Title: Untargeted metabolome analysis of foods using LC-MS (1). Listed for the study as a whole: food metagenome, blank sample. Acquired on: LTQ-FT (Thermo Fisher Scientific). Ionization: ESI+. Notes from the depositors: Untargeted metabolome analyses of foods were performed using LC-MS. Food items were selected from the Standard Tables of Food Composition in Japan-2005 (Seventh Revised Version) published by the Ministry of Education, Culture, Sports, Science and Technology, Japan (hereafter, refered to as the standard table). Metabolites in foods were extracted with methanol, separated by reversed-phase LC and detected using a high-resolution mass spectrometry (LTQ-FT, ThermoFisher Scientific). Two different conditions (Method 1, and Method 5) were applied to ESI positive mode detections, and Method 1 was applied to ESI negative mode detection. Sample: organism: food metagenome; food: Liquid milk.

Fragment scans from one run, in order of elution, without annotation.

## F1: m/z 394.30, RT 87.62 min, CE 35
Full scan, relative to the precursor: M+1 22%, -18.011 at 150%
376.1758(10000), 359.0179(4788), 353.2856(1006), 348.2226(2067), 344.7933(1274),
341.1929(1528), 331.1990(1277), 323.3397(1447), 292.6887(1373), 199.0188(2639),
181.0595(486), 140.8961(694), 126.9467(2059)

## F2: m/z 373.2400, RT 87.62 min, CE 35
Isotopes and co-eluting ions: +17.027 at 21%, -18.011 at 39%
364.8874(719), 357.2011(210), 355.3746(10000), 337.1465(1159), 332.0437(298),
327.2396(902), 326.1358(408), 313.1393(806), 295.2188(427), 284.7815(621),
281.3054(471), 279.1682(1998), 268.1856(685), 267.1869(323), 265.1858(2742),
263.1370(780), 261.2269(719), 257.1096(556), 256.1442(477), 239.1759(749),
211.0473(255), 203.2123(287), 197.0837(1062), 182.9501(374), 177.1712(219),
174.9603(226), 173.1033(1081), 171.0016(515), 162.9267(541), 159.0150(230),
149.1281(478), 147.0299(564), 142.8996(626), 133.1469(412), 130.9454(706),
117.1226(282)

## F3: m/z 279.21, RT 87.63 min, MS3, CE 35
261.1208(10000), 243.1468(5903), 237.2988(2522), 233.5883(775), 232.8574(739),
223.4491(2235), 221.2699(2524), 215.2439(825), 203.2325(2283), 197.0701(1370),
193.3762(1964), 192.0553(739), 189.3464(1283), 187.1590(762), 183.3876(2510),
177.0160(897), 175.2766(1105), 173.1996(729), 168.9608(2484), 167.2709(2059),
165.2803(761), 161.2787(3318), 153.0518(934), 151.2589(1207), 147.0765(1852),
145.0752(992), 138.8854(1588), 133.1007(1245), 126.2972(1046), 123.0362(1525),
122.4239(745), 118.8880(1675), 111.2759(793), 109.1707(932), 106.7777(1448),
98.7397(975)

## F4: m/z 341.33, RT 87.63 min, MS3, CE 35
323.2831(10000), 287.1580(1403), 277.2625(1097), 271.2301(1407), 251.2595(2207),
235.2703(1263), 233.3068(1038), 191.4541(431), 173.2467(525), 159.0880(294),
149.2963(1176), 145.0009(1346), 135.1287(846)

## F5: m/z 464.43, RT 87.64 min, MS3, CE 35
405.3518(10000), 269.3858(2000)

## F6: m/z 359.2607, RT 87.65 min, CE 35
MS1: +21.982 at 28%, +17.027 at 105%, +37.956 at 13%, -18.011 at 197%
341.8410(475), 341.1932(10000), 329.2919(117), 328.3146(161), 325.8315(110),
323.3279(283), 315.1736(301), 311.1525(176), 283.1626(111), 269.2128(125),
265.3295(1713), 251.2919(1671), 247.2083(379), 239.1764(153), 219.0812(135),
215.2125(181), 210.9797(252), 210.2157(106), 163.1943(101), 159.0539(127),
133.0670(106)

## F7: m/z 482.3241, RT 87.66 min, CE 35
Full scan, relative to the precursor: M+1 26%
465.2500(657), 464.4402(10000), 452.4380(207), 446.7098(529), 435.7393(291),
416.8971(309), 341.3571(104), 271.1983(117), 184.1049(958)

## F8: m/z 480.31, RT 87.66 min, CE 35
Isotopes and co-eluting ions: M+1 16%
463.1197(377), 462.2242(7822), 460.4762(129), 445.3640(341), 444.0613(171),
439.4685(349), 418.8450(896), 375.0649(200), 364.0734(395), 339.2907(10000),
314.3228(209), 296.9262(183), 216.1334(267)

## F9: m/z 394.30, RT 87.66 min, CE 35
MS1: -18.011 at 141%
384.7469(5630), 377.3009(5664), 374.1084(2695), 363.2600(1917), 358.3828(2839),
341.3264(10000), 254.2737(2698), 226.8427(2239), 138.9793(1766)

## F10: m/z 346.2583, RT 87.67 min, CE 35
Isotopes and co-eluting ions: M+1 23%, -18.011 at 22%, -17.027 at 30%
331.7995(2522), 329.0130(7202), 328.3024(10000), 327.6656(8892), 315.0328(3364),
311.3875(5132), 310.0603(6694), 299.8842(1638), 297.2247(3418), 293.3274(5137),
285.8023(3679), 274.7490(2666), 261.3096(1234), 255.2690(1076), 253.2992(2446),
251.1882(2341), 249.3108(1626), 235.2137(1903), 226.9765(3772), 223.1534(4177),
221.1590(5029), 213.1167(1912), 211.1999(3406), 208.8742(2279), 199.1855(1736),
193.0923(1476), 185.1270(1372), 183.2034(1688), 176.9084(1997), 175.0948(1653),
169.0482(2751), 163.1700(4299), 161.1198(1592), 156.9854(3411), 122.1176(1768),
108.9673(1643)

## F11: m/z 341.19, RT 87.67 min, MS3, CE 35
323.1734(10000), 299.3353(1890), 251.0740(957), 247.2321(2971), 245.3332(2915),
233.1638(2886), 227.3128(652), 213.0354(258), 211.0442(408), 204.7887(676),
201.1502(1533), 186.8712(788), 165.2461(1486), 163.0655(692), 150.9284(442),
145.0840(1039), 135.1357(2261), 121.0015(2947), 106.8145(941)

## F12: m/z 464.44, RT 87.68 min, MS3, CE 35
405.3522(10000), 388.0403(282), 330.3994(339), 269.1372(164), 225.2376(239),
212.0075(201), 166.0363(220), 163.1739(390)

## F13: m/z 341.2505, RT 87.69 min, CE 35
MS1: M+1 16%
323.3361(10000), 313.3246(162), 305.1699(603), 299.1835(569), 259.1898(114),
247.2147(667), 245.1946(132), 231.1922(138), 214.9841(103), 197.1300(102),
187.0105(334), 173.0079(194), 168.8795(151), 165.1579(144), 149.0988(143),
134.9425(230), 121.0784(292)

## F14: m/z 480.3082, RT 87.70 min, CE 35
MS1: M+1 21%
463.2073(988), 462.2104(10000), 449.5245(131), 439.4669(274), 438.8189(225),
419.1243(856), 354.3464(270), 321.3090(150), 294.1590(147), 233.1119(121),
230.8267(114)

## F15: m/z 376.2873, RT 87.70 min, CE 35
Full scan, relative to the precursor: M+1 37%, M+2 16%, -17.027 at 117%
359.1650(1594), 358.4382(3101), 344.2975(1844), 341.7757(417), 341.1752(10000),
330.0739(303), 327.0260(1718), 320.1993(393), 313.3573(1037), 312.3866(205),
239.1654(483), 231.2826(403), 187.0753(1189), 169.0928(443), 159.0891(821),
125.0149(236)

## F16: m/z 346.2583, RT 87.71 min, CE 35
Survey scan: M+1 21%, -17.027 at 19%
329.2579(5557), 314.7397(1914), 310.6792(10000), 304.9573(2299), 278.6966(2100),
275.1303(2113), 253.1406(1653), 225.2471(2676), 216.1311(5771), 210.8355(983),
205.0838(1466), 199.9505(717), 199.2057(1740), 193.0796(1277), 187.9623(2112),
181.1141(6016), 170.9986(1853), 165.1245(972), 163.0864(1633), 160.8656(1361)

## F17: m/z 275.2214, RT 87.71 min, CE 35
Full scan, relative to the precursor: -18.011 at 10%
257.2812(10000), 247.3082(250), 229.1325(418), 201.1479(103), 147.1151(290),
106.9335(163)

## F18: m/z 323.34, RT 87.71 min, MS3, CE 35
305.2814(7397), 303.4127(673), 295.1523(418), 287.2828(1061), 283.1840(657),
281.4822(580), 279.7246(364), 276.9941(433), 269.1549(1426), 267.0876(417),
265.1509(737), 259.3005(417), 247.1757(3340), 245.2576(5059), 243.0989(542),
219.0940(549), 216.9788(415), 213.0769(1027), 211.1235(440), 209.4294(530),
197.2958(3574), 194.9305(326), 183.0798(10000), 179.1371(1368), 173.1461(326),
171.0525(506), 169.0178(1306), 167.0531(958), 164.7121(381), 163.0619(2451),
148.8329(490), 141.0239(417), 123.0421(594), 121.3859(341), 119.0010(953),
97.0439(403)

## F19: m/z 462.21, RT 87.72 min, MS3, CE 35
444.2329(1711), 419.2116(8003), 308.2674(10000), 265.2163(4531), 155.0259(1711)

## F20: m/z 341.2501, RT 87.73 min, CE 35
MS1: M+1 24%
323.3262(10000), 313.2711(114), 299.3365(685), 297.2784(359), 277.1116(106),
268.2464(106), 259.1541(796), 247.2429(1076), 245.1697(327), 231.1572(117),
225.1959(207), 219.2250(114), 197.1044(163), 187.2344(134), 183.0737(267),
173.0707(394), 169.0246(208), 165.9404(121), 163.1648(188), 149.0327(466),
136.9851(125), 134.9612(409), 133.0937(107), 129.0327(158), 120.9965(580)

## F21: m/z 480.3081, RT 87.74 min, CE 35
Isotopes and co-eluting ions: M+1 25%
463.1714(301), 462.2881(10000), 418.9699(1143), 348.4166(198), 339.3638(6787),
279.1859(226), 216.1988(108)

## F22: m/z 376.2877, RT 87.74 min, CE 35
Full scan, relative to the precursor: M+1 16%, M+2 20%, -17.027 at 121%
358.7290(4761), 341.2427(10000), 332.3130(363), 299.0567(894), 276.1124(620),
263.0115(1066), 244.9585(1528), 183.2042(590), 168.9250(454)

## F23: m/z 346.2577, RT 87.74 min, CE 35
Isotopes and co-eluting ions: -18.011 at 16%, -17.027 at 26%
329.2337(1332), 328.3067(10000), 315.7456(1011), 315.1038(1405), 310.8966(473),
310.1749(4189), 304.7790(537), 297.2997(2128), 293.1759(4351), 284.3543(355),
275.1824(1528), 261.2817(376), 253.1963(463), 251.0064(966), 237.2027(879),
233.8788(836), 233.0691(593), 229.0669(624), 227.2502(2296), 189.2137(707),
186.9418(571), 183.1690(1696), 181.0361(459), 169.0966(341), 162.9145(686),
154.8544(933), 153.0844(880), 150.8650(908), 149.1567(863), 147.0009(336),
143.0072(623), 140.9980(799), 132.9346(341), 124.8387(1009), 112.9982(626),
109.1416(484)

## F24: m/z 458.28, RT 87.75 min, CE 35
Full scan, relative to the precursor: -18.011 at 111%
439.5055(10000), 427.1277(3328), 422.5108(4358), 421.6933(1337), 409.2912(5200),
385.3448(8428), 381.0426(4636), 367.3274(2622), 366.2248(4512), 364.0898(4382),
352.9242(3552), 323.3204(5195), 308.3698(7847), 300.3590(2764), 292.9095(5264),
288.1378(1991), 239.0844(4006), 204.9062(3137), 184.9963(3284), 160.8507(2192)

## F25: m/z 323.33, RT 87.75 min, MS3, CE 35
307.2891(506), 305.3388(10000), 295.2311(282), 287.3267(1188), 281.2904(503),
265.5030(817), 257.3795(1104), 253.1542(632), 247.2115(3455), 245.1289(1775),
239.2510(586), 237.3019(408), 227.3542(425), 213.1684(317), 211.2720(2827),
209.0800(840), 205.1581(1069), 197.0308(3203), 192.9801(406), 184.4912(912),
183.1155(7715), 168.9759(2861), 166.8522(776), 165.2108(1068), 161.1324(427),
157.1668(981), 155.3628(400), 147.0950(988), 143.0898(632), 141.2207(546),
135.0982(570), 133.1365(278), 120.9408(573), 107.3265(317), 102.7441(648),
95.8782(1495)

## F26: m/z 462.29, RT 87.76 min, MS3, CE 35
426.4782(461), 419.1939(10000), 401.2802(2039), 308.7109(1519), 307.1408(1476),
265.0997(1032)

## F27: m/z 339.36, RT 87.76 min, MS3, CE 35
321.3321(609), 265.2321(5879), 257.1581(1521), 247.2326(10000), 245.1816(1105),
243.0182(3533), 209.3399(665), 205.1460(340), 198.1491(663), 189.2227(991),
183.4857(1573), 179.3847(2275), 177.2928(1525), 175.4550(3354), 162.9150(3484),
152.9362(1378), 151.1889(1759), 137.1619(2529), 134.9585(4031), 123.0861(667),
120.8700(2059), 119.3197(877), 110.9699(677)

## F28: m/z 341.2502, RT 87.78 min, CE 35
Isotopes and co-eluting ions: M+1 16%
323.3519(10000), 304.7488(263), 299.1690(294), 295.1919(175), 259.0837(210),
247.2451(629), 223.1834(214), 210.8931(143), 201.0723(152), 186.9888(145),
183.0353(126), 172.9953(130), 164.9854(114), 150.8564(173), 137.1555(137),
120.9893(196)

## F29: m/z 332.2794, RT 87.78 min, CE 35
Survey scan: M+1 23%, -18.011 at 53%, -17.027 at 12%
315.0803(1853), 279.2733(10000), 270.8133(2368), 255.3060(1077), 253.0687(2368),
227.2514(2537), 183.0350(2128), 161.0224(2109), 144.9933(4399), 121.0782(4924)

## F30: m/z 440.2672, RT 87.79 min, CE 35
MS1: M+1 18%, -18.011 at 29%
422.8327(895), 422.0195(10000), 409.4977(2157), 404.9815(5298), 399.7620(455),
395.6937(801), 386.8694(1104), 328.3880(3027), 326.1627(1510), 283.1534(2467),
211.2180(1415), 209.1793(904), 206.1491(2461), 187.0807(453), 183.2137(1327),
181.1210(546), 170.9193(2211), 159.0010(556), 144.8235(557)

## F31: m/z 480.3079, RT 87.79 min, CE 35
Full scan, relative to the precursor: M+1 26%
476.3906(173), 464.2898(960), 463.2745(10000), 462.5282(3394), 445.5097(284),
437.0496(232), 436.0728(172), 423.2151(178), 420.0582(551), 419.2239(296),
395.3189(106), 383.3347(126), 370.4211(182), 363.2810(571), 340.4194(6846),
325.3194(127), 309.3836(249), 308.1958(196), 282.2357(254), 198.2158(269),
194.8745(182)

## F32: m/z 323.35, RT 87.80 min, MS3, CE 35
305.3923(10000), 295.2843(2556), 287.4018(1539), 280.1781(318), 277.3116(1488),
267.2956(330), 256.4439(735), 253.2413(277), 247.3578(3054), 245.0330(1409),
241.3881(1041), 221.3385(1060), 217.3048(323), 204.9611(1019), 197.0696(2190),
195.2093(263), 192.9818(464), 189.2407(1228), 183.0358(8101), 180.9154(710),
170.9840(659), 169.0139(3870), 167.1535(1412), 165.1134(543), 161.5169(762),
156.9713(311), 155.1296(685), 148.9935(788), 144.7509(303), 141.1288(584),
135.1613(471), 120.8711(740), 110.9565(500), 106.9361(534), 105.0748(839),
93.1493(386)

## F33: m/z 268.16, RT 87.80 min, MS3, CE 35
252.1305(604), 212.1619(10000), 120.7729(129)

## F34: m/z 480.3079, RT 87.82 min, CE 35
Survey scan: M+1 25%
463.2711(10000), 444.7659(278), 435.1130(170), 423.3072(153), 420.1540(333),
419.2245(238), 395.3869(200), 339.3091(477)

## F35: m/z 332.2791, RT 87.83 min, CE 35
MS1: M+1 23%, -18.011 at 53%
315.2401(4971), 314.2618(5713), 297.2133(6768), 291.2490(1343), 289.3008(483),
287.3376(368), 279.2756(10000), 276.0200(1637), 263.9056(1351), 260.8994(852),
254.9504(2639), 254.0403(2717), 227.1526(1993), 221.2215(1785), 215.1364(1385),
209.2240(529), 195.2481(563), 194.0378(757), 183.1826(564), 169.1148(1407),
161.0920(2183), 153.0660(1157), 149.0617(3809), 141.1649(293), 137.1147(718),
123.0160(581), 120.9292(408)

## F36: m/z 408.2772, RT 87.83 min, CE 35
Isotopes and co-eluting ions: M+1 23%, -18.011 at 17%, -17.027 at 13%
391.4337(3491), 390.3322(5972), 373.0786(6328), 367.3092(10000), 359.0954(4524),
357.0405(3750), 355.0751(3459), 345.1235(8081), 341.1418(1681), 323.2109(6626),
311.2575(1539), 273.1395(4536), 228.9470(2717), 213.2324(6323), 210.9667(1830),
201.0461(2150), 171.0986(6509), 161.1723(2927)

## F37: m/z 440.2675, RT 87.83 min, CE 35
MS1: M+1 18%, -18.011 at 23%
423.3438(10000), 422.4464(3225), 421.6978(5981), 409.0316(1897), 402.1149(4751),
399.4195(759), 391.2652(1075), 390.2050(3235), 387.0367(2827), 376.3428(3337),
371.1023(1799), 357.3243(1266), 355.3046(2942), 352.7717(1578), 339.2469(8750),
299.9243(2235), 279.1763(5010), 274.9940(1882), 258.1155(860), 181.1832(861),
140.9698(5366)

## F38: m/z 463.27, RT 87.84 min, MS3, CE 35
445.3208(10000), 427.3934(4006), 420.1493(8774), 419.4311(4832), 266.4216(1442),
262.2695(2502), 168.4584(915)

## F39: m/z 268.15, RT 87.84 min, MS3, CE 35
252.1693(812), 212.1073(10000), 184.0230(241)

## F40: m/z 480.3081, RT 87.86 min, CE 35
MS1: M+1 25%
463.2164(10000), 462.2807(2571), 439.8406(173), 420.2783(676), 419.2593(511),
414.4756(108), 359.3977(139), 309.2245(141), 288.9142(105)
